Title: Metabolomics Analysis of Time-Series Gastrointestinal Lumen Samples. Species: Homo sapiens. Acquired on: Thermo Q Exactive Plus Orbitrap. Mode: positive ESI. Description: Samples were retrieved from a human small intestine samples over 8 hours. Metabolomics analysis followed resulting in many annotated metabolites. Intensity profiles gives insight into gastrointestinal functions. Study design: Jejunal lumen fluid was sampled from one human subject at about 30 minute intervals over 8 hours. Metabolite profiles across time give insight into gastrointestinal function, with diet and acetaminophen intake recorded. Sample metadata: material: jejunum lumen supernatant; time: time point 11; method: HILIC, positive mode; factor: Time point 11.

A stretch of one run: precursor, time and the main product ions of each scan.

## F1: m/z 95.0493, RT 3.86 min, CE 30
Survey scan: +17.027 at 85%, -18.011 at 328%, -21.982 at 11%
> 67.054;55
> 95.049;100

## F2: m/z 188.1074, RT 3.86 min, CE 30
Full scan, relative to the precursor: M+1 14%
> 188.076;1
> 188.107;100
> 188.139;1
> 188.148;1

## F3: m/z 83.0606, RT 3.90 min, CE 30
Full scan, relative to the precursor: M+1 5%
> 56.050;2
> 83.061;100

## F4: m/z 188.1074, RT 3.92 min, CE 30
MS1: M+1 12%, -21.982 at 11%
> 188.067;1
> 188.107;100

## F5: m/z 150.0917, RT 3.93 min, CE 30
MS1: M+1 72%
> 91.069;6
> 107.073;15
> 140.034;1
> 150.092;100

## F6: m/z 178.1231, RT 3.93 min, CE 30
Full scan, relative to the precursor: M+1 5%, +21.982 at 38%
> 119.049;1
> 178.123;100

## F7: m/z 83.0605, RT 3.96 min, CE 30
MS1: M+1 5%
> 56.050;2
> 83.061;100

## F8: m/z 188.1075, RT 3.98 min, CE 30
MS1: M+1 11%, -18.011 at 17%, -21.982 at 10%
> 188.068;1
> 188.075;1
> 188.107;100
> 188.158;1

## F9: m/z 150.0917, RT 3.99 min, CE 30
> 60.990;1
> 91.069;10
> 107.073;15
> 140.034;1
> 150.092;100

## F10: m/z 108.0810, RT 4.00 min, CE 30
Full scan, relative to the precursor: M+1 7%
> 80.050;49
> 108.081;100

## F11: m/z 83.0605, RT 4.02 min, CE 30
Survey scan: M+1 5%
> 56.050;2
> 83.061;100

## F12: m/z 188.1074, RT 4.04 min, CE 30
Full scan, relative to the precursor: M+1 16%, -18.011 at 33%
> 188.075;1
> 188.107;100

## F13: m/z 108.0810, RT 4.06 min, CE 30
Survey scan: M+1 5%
> 80.050;47
> 108.081;100

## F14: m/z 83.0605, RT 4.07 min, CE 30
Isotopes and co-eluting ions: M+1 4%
> 56.050;2
> 83.061;100

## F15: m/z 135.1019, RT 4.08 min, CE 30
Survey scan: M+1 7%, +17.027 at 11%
> 70.565;70
> 73.065;100
> 91.209;77
> 103.485;87
> 111.535;77

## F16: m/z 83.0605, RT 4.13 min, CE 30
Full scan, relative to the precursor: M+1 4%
> 56.050;2
> 83.061;100

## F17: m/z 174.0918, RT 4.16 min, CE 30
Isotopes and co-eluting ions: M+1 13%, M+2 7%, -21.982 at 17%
> 146.097;2
> 174.092;100

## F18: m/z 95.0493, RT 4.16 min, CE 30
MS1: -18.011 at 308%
> 67.054;23
> 95.049;100

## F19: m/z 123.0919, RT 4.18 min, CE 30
> 81.070;2
> 94.928;1
> 95.061;9
> 123.092;100

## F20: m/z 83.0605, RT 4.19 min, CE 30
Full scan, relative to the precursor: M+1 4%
> 56.050;2
> 83.061;100

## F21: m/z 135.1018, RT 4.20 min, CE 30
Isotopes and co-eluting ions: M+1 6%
> 56.148;62
> 73.065;100
> 104.372;73

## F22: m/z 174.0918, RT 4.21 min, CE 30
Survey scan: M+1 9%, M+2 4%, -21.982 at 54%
> 146.097;2
> 174.092;100

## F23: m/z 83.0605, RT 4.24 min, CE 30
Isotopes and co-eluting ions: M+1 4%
> 56.050;2
> 83.061;100

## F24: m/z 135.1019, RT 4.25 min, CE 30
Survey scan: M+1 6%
> 72.932;77
> 125.071;100

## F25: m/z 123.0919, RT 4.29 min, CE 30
> 80.058;2
> 81.070;2
> 82.065;2
> 123.092;100

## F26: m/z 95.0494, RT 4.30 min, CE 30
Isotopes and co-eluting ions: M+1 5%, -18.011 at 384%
> 67.054;19
> 95.049;100

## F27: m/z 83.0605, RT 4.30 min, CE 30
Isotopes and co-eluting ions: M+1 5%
> 56.050;2
> 83.061;100

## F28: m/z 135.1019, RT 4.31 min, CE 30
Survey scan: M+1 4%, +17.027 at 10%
> 62.404;37
> 73.065;44
> 104.268;46
> 106.298;46
> 107.443;46
> 113.567;40
> 125.070;100

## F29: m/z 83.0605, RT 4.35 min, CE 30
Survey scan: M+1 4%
> 56.050;2
> 83.061;100

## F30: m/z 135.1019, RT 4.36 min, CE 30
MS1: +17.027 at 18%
> 56.084;45
> 73.065;73
> 124.079;52
> 125.071;100

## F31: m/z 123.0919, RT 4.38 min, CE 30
> 80.058;3
> 81.070;2
> 123.092;100

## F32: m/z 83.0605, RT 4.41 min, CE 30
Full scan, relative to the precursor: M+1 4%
> 56.050;2
> 83.060;100

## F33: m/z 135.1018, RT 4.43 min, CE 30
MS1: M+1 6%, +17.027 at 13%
> 73.065;68
> 99.622;39
> 125.072;100

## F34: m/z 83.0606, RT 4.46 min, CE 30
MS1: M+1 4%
> 56.050;2
> 83.061;100

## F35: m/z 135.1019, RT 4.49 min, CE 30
> 50.037;59
> 54.796;50
> 73.065;100
> 95.278;58

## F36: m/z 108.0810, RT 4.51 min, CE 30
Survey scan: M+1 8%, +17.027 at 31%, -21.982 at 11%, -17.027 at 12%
> 80.050;2
> 108.081;100

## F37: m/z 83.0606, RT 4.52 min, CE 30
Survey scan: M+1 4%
> 56.050;2
> 83.061;100

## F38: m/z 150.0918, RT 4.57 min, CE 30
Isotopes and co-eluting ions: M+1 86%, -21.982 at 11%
> 91.069;1
> 150.092;100

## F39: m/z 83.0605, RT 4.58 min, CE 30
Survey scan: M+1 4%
> 56.050;2
> 83.061;100

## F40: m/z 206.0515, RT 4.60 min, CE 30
> 163.033;1
> 164.041;34
> 165.025;5
> 188.071;2
> 188.092;2
> 206.051;100

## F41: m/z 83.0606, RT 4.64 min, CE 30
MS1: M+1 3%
> 56.050;2
> 83.061;100

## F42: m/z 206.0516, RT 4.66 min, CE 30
> 60.045;1
> 111.044;1
> 146.082;2
> 146.973;1
> 163.033;2
> 164.041;35
> 164.092;2
> 165.025;6
> 188.092;13
> 206.051;100

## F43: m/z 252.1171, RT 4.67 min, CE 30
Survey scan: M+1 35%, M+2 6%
> 132.068;4
> 136.062;4
> 163.033;4
> 164.036;14
> 165.049;4
> 205.042;3
> 206.047;63
> 206.081;3
> 207.059;100
> 224.055;3

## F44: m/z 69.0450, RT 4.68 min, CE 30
> 69.045;100

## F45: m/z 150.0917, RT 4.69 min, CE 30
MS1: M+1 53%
> 91.069;1
> 150.092;100

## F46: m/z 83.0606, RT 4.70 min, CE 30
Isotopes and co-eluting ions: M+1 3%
> 56.050;2
> 83.061;100

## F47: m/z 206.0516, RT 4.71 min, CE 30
> 163.033;2
> 164.041;35
> 164.092;1
> 165.025;5
> 188.092;5
> 206.051;100

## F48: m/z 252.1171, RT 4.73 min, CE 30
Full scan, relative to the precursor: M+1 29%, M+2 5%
> 132.069;2
> 163.033;3
> 164.036;9
> 165.048;3
> 174.079;3
> 197.187;9
> 205.043;3
> 206.047;39
> 207.059;100
> 224.057;2

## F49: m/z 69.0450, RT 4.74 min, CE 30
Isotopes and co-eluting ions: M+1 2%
> 69.045;100

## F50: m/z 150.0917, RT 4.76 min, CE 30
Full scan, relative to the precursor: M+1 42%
> 150.054;1
> 150.069;1
> 150.092;100
> 150.121;1

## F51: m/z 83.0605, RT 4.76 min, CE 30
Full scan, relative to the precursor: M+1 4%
> 56.050;2
> 83.061;100

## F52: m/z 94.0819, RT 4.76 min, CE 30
> 53.039;72
> 67.054;100
> 79.042;70

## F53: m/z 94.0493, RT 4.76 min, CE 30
> 53.039;83
> 67.054;99
> 79.042;100

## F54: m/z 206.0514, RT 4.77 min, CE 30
> 163.033;2
> 164.041;35
> 165.025;5
> 188.092;3
> 206.051;100

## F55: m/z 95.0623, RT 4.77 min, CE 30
> 54.042;77
> 68.058;100
> 80.045;75

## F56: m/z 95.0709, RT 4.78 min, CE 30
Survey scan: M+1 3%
> 68.058;1
> 80.045;1
> 95.069;100

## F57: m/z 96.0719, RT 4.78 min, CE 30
> 81.048;1
> 96.072;100

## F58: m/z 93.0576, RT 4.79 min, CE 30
> 65.039;1
> 66.047;10
> 67.042;5
> 93.058;100

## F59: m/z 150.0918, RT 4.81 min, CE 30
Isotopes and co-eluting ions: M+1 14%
> 150.063;1
> 150.092;100
> 150.129;1

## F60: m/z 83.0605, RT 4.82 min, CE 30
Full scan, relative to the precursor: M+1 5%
> 56.050;2
> 83.061;100

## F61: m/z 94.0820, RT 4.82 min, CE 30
> 53.039;83
> 67.055;100
> 79.042;76

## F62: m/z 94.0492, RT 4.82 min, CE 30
> 53.039;76
> 67.055;93
> 79.042;100

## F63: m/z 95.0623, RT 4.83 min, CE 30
> 68.058;100
> 80.045;96

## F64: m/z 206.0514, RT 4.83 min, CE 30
> 131.061;1
> 163.033;2
> 164.041;36
> 165.025;5
> 188.092;2
> 206.051;100

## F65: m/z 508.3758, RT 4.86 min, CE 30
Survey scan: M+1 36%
> 59.061;100

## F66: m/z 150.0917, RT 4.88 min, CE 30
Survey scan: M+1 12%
> 150.027;1
> 150.056;1
> 150.092;100

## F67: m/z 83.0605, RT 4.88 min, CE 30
> 56.050;2
> 83.061;100

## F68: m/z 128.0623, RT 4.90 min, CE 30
> 66.975;2
> 93.856;2
> 128.062;100

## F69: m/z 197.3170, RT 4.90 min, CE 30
> 155.086;100
> 169.101;69
> 182.109;77

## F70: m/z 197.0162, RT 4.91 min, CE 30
> 155.086;100
> 182.109;83

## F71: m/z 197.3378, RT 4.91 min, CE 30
> 197.133;8
> 197.174;100
> 197.216;1

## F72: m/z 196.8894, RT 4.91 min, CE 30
> 155.086;100

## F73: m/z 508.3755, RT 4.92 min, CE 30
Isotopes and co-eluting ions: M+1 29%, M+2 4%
> 59.061;100

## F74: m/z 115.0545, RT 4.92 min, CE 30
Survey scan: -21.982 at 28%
> 72.081;3
> 85.910;2
> 102.860;3
> 115.055;100

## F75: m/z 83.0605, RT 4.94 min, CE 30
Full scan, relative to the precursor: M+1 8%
> 56.050;2
> 83.061;100

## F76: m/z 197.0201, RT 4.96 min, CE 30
> 95.086;100

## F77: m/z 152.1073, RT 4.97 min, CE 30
> 121.089;5
> 152.107;100

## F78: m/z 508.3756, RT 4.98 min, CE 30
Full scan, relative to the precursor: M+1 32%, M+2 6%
> 59.061;100

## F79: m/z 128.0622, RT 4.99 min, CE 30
> 65.294;1
> 79.786;2
> 98.856;2
> 128.062;100

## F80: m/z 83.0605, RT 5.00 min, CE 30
> 56.050;2
> 83.061;100

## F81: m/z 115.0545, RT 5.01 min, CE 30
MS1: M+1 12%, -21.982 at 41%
> 51.591;3
> 54.911;3
> 72.081;4
> 115.055;100

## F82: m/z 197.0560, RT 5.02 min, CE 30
> 84.044;81
> 155.086;100
> 169.102;82
> 182.108;83

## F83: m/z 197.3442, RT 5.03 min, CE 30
> 84.044;100
> 169.101;87

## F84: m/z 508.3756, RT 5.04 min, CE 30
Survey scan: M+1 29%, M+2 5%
> 59.061;100

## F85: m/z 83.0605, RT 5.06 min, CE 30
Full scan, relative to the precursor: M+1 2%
> 56.050;2
> 83.061;100

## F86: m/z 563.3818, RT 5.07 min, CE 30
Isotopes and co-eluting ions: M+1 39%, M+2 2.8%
> 114.066;100

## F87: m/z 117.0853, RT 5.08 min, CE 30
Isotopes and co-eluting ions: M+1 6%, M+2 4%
> 75.063;1
> 89.090;9
> 107.101;3
> 117.085;100

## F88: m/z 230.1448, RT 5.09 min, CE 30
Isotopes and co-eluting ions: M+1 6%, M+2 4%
> 114.066;99
> 117.085;100
> 215.095;2

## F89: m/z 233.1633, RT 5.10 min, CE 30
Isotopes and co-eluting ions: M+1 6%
> 117.085;100

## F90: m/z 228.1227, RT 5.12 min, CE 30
> 114.067;100
> 115.070;73
> 200.108;2

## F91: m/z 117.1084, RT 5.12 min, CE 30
> 75.064;15
> 89.090;100
> 107.100;5

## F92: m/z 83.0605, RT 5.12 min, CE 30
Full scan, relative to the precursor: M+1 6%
> 56.050;2
> 83.061;100

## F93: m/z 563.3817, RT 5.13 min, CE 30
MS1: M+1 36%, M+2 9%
> 114.066;100

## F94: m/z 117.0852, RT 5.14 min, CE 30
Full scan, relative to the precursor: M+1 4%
> 89.090;11
> 107.101;1
> 117.085;100

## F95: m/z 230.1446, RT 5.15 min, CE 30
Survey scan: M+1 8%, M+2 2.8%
> 114.067;98
> 117.085;100
> 215.094;3
> 230.141;7

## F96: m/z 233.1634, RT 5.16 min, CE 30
> 117.085;100

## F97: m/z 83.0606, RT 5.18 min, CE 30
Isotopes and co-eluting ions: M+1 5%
> 56.050;2
> 83.061;100

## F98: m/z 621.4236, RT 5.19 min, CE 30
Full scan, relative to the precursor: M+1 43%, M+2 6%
> 114.066;100

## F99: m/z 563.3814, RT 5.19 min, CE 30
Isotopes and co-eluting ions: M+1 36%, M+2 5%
> 114.066;100

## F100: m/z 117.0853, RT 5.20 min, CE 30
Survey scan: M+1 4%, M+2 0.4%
> 75.063;1
> 89.090;10
> 107.101;1
> 117.085;100

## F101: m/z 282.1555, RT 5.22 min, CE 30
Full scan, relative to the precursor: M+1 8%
> 53.994;22
> 126.092;24
> 156.915;29
> 156.931;27
> 222.076;52
> 265.986;22
> 267.100;100

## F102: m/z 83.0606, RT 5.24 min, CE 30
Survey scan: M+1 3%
> 56.050;2
> 83.061;100

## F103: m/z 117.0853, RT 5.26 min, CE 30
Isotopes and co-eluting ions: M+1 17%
> 89.090;9
> 107.101;2
> 117.085;100

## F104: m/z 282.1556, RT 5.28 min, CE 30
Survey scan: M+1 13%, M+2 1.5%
> 66.966;15
> 88.869;18
> 117.922;15
> 143.090;17
> 163.061;20
> 196.926;100
> 264.086;39
> 267.099;31
> 277.129;19

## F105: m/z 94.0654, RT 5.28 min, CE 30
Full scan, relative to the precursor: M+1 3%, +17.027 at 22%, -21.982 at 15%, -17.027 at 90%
> 67.054;1
> 94.065;100

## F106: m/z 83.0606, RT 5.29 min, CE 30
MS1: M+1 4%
> 56.050;2
> 83.061;100

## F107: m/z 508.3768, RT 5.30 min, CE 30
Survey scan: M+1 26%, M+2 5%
> 59.061;100
> 454.334;6

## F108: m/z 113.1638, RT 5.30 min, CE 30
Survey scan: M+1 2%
> 70.065;83
> 96.043;19
> 96.081;100

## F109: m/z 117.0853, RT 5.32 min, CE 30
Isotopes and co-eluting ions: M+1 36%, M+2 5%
> 55.188;1
> 61.391;1
> 87.296;1
> 89.090;9
> 107.101;2
> 117.085;100

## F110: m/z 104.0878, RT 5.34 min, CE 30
> 58.066;9
> 59.073;2
> 60.081;100
> 104.085;2

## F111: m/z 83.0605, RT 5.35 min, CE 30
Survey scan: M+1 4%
> 56.050;2
> 83.061;100

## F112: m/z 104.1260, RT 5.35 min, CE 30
> 58.065;7
> 59.073;3
> 60.081;100

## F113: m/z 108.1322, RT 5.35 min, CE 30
> 58.066;2
> 59.073;1
> 60.081;13
> 61.087;7
> 108.132;100

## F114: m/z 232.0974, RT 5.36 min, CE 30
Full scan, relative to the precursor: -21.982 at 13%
> 58.022;1
> 58.025;1
> 142.004;1
> 158.027;1
> 159.031;1
> 214.087;1
> 215.093;1
> 232.097;100

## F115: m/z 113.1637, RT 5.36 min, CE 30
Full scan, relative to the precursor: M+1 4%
> 69.137;27
> 113.164;100

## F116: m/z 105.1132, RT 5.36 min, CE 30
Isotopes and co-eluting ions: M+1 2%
> 58.066;1
> 59.069;1
> 60.081;12
> 61.084;16
> 105.111;100

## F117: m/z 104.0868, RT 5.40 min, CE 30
> 58.066;7
> 59.073;3
> 60.081;100

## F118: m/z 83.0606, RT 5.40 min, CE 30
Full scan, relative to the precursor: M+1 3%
> 56.050;2
> 83.061;100
